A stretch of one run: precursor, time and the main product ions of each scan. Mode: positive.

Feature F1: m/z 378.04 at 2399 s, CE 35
309.93  999
308.98  159
310.94  128
307.94  50

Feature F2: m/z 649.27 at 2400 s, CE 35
487.24  999
605.29  396
488.23  226
443.23  139
606.33  117
631.30  61
444.26  44

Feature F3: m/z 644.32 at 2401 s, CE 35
609.10  999
447.27  541
333.06  459
626.82  403
464.99  312
285.29  140
334.12  96
487.98  70
464.18  68
626.14  65

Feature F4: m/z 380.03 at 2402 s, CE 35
311.98  999
310.97  450
309.94  145
313.03  138

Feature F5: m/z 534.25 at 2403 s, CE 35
387.24  999
405.13  227
388.30  188
516.17  72

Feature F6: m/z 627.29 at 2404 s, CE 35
447.22  999
609.22  645
285.31  401
315.26  382
608.60  332
464.76  286
607.27  148
316.24  105
446.46  82
439.93  76
303.02  68
472.34  59
591.19  51
415.33  49
413.24  45
314.56  45
583.35  44

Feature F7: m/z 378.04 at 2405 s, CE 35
310.00  999
309.22  239
310.99  117
307.94  44

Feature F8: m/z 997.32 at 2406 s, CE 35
565.11  999
403.18  295
385.10  238
566.21  171
404.22  41

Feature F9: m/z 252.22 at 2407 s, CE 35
207.09  999
208.08  106
175.04  77
173.02  46

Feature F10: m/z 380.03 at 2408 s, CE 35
311.95  999
310.96  434
309.94  209
312.98  104

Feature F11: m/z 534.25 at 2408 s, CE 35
387.21  999
388.21  209
405.11  184
516.26  89

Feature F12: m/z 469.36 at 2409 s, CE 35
451.15  999
235.27  861
450.26  457
452.22  431
432.97  401
424.22  398
439.23  373
423.13  333
306.19  324
307.16  324
314.88  315
427.16  300
409.17  294
425.22  281
292.22  263
372.24  228
337.11  218
453.24  218
443.94  214
458.58  212
440.19  211
352.53  202
426.40  187
419.85  185
410.21  175
382.18  166
355.28  146
177.34  140

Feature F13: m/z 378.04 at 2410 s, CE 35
310.00  999
309.24  241
311.00  147
308.12  53

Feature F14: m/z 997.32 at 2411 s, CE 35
565.13  999
403.17  279
385.14  237
566.09  175

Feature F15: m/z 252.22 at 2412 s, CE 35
207.11  999
232.95  137
208.07  114
215.17  83
175.07  65
174.08  49

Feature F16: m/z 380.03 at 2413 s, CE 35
311.91  999
310.92  424
309.97  191
312.90  115

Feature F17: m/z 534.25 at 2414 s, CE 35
387.23  999
388.24  233
405.07  207
516.21  98
285.22  83

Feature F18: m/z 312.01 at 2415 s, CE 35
270.96  999
288.84  127
271.99  107

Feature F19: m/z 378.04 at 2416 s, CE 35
309.92  999
308.96  158
310.93  137

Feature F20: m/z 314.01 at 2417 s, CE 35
273.01  999
272.07  150
274.00  138
290.85  111

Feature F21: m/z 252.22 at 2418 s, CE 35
207.11  999
232.91  108
208.10  102
175.17  79
215.03  51

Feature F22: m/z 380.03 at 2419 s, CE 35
311.91  999
310.96  452
309.96  254
313.01  140

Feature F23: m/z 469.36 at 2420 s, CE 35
444.13  999
235.24  930
451.15  821
309.19  634
452.20  368
450.22  347
423.00  335
444.90  312
315.16  305
439.20  304
447.06  289
423.97  286
425.15  279
453.37  260
307.09  233
426.49  187
438.22  175
185.20  174
413.11  164
343.19  155
383.14  155
460.39  151
261.03  145
459.19  142
449.20  136
427.54  135
378.30  135
409.20  126

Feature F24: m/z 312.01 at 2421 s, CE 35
271.00  999
288.81  125
272.00  100

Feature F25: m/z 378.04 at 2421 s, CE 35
309.99  999
309.21  227
310.98  109
308.02  58

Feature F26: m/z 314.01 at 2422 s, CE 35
273.03  999
272.15  189
290.83  128
273.96  123
271.10  49

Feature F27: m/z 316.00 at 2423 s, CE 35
274.99  999
274.00  620
273.01  152
292.89  118
275.99  95
291.98  93

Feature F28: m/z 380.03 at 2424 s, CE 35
311.97  999
311.02  441
310.00  279
312.95  140

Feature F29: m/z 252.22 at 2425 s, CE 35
207.08  999
208.16  104
175.10  52

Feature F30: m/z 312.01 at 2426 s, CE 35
271.05  999
288.77  120
272.04  95

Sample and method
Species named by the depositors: Lotus japonicus
MS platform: LTQ-FT (Thermo Fisher Scientific)
Sample: tissue: leaf; organism: Lotus japonicus; ecotype: B-129
Title: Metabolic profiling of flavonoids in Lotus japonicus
